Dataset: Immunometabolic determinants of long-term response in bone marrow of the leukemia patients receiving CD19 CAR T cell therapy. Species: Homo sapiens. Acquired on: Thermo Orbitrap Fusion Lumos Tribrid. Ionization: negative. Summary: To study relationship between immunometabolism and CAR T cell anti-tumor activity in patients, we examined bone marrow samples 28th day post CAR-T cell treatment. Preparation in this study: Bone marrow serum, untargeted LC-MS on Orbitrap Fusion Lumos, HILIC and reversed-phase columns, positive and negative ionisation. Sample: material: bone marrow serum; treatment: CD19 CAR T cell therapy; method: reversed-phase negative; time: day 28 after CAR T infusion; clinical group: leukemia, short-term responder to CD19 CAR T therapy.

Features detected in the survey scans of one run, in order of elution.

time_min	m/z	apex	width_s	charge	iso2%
6.07	158.082	4.6e5	3	-	-
6.07	190.054	4.0e5	2	-	-
6.07	337.057	2.1e5	2	-	-
6.09	270.008	4.6e5	3	-	-
6.11	224.138	2.2e5	3	-	-
6.13	216.981	3.1e5	3	-	-
6.14	142.066	1.1e6	3	-	-
6.14	186.056	7.9e5	3	-	-
6.14	203.997	3.4e5	3	-	-
6.15	293.115	7.2e5	3	1	-
6.15	138.056	3.4e5	2	-	-
6.20	309.119	3.3e5	2	-	-
6.20	188.035	3.1e5	3	-	-
6.20	205.840	2.9e5	35	-	-
6.20	144.046	2.6e5	3	-	-
6.22	261.007	2.0e5	3	-	-
6.23	207.837	2.9e5	35	-	-
6.23	217.866	2.3e5	32	-	-
6.23	371.098	2.0e5	3	-	-
6.24	269.067	3.0e5	2	-	-
6.27	225.897	3.7e5	33	-	-
6.28	219.846	5.3e5	31	-	-
6.28	215.868	3.8e5	32	-	-
6.28	221.843	3.6e5	27	-	-
6.28	229.874	2.6e5	32	-	-
6.28	170.833	2.4e5	35	-	-
6.28	265.851	2.3e5	26	-	-
6.28	1075.517	2.8e5	3	1	-
6.31	330.029	5.6e5	3	1	-
6.31	257.969	2.1e5	6	-	-
6.32	1204.560	1.0e6	2	1	24
6.32	612.768	8.1e5	2	2	-
6.32	632.741	3.8e5	2	2	-
6.32	230.950	2.9e5	5	-	-
6.32	283.962	2.0e5	4	-	-
6.33	240.979	8.1e5	5	1	-
6.33	326.930	7.2e5	4	1	14
6.33	246.973	6.0e5	4	-	-
6.33	302.950	4.8e5	4	1	-
6.33	684.795	2.8e5	2	-	-
6.33	392.048	2.3e5	4	-	-
6.33	346.990	2.1e5	4	-	-
6.33	204.893	2.0e5	5	-	-
6.33	394.917	2.0e5	4	-	-
6.33	564.953	1.9e5	2	-	-
6.34	1018.497	1.1e6	2	1	16
6.34	766.836	1.1e6	3	2	-
6.34	130.059	3.5e5	2	-	-
6.35	197.808	6.3e5	6	-	-
6.35	255.822	6.2e5	18	-	-
6.35	257.819	5.7e5	22	-	-
6.35	165.019	5.6e5	14	1	-
6.35	259.816	2.2e5	18	-	-
6.36	159.066	6.8e5	6	1	-
6.36	171.013	5.9e5	4	-	-
6.36	325.037	5.4e5	4	1	-
6.36	353.146	5.0e5	2	-	-
6.37	363.120	3.9e5	2	-	-
6.37	374.032	2.1e5	2	-	-
6.38	134.061	8.6e5	2	-	-
6.38	330.096	7.9e5	2	-	-
6.38	246.038	6.2e5	3	-	-
6.38	195.811	5.3e5	6	-	-
6.38	331.989	3.3e5	2	-	-
6.38	199.805	3.2e5	6	-	-
6.38	367.051	2.7e5	3	-	-
6.38	338.893	2.0e5	2	-	-
6.38	322.974	1.9e5	2	-	-
6.38	340.890	1.9e5	2	-	-
6.39	282.994	1.3e6	4	1	9
6.39	281.101	9.3e5	3	1	-
6.39	319.984	8.3e5	4	1	-
6.39	369.083	5.4e5	2	-	-
6.39	259.014	4.7e5	4	-	-
6.39	187.014	2.8e5	4	-	-
6.39	404.042	2.1e5	3	-	-
6.40	757.773	1.0e6	2	2	-
6.40	753.299	1.0e6	2	2	-
6.40	750.291	5.1e5	2	2	-
6.40	773.272	4.5e5	2	2	-
6.40	761.283	3.9e5	2	2	-
6.40	1463.640	3.1e5	2	1	-
6.40	768.764	3.1e5	2	2	-
6.40	176.998	3.0e5	25	-	-
6.40	178.298	2.7e5	5	-	-
6.43	417.042	5.4e5	2	-	-
6.43	371.036	4.0e5	3	-	-
6.43	300.019	3.7e5	3	-	-
6.43	363.029	3.5e5	2	-	-
6.43	321.063	3.4e5	3	-	-
6.43	399.079	2.9e5	2	-	-
6.43	393.062	2.7e5	3	-	-
6.43	127.051	2.5e5	2	-	-
6.43	362.021	2.5e5	3	-	-
6.45	383.192	3.2e5	2	-	-
6.45	910.446	2.5e5	2	-	-
6.48	334.911	1.9e5	12	-	-
6.48	282.989	2.9e5	3	-	-
6.49	397.172	5.5e5	2	-	-
6.49	377.145	2.6e5	3	-	-
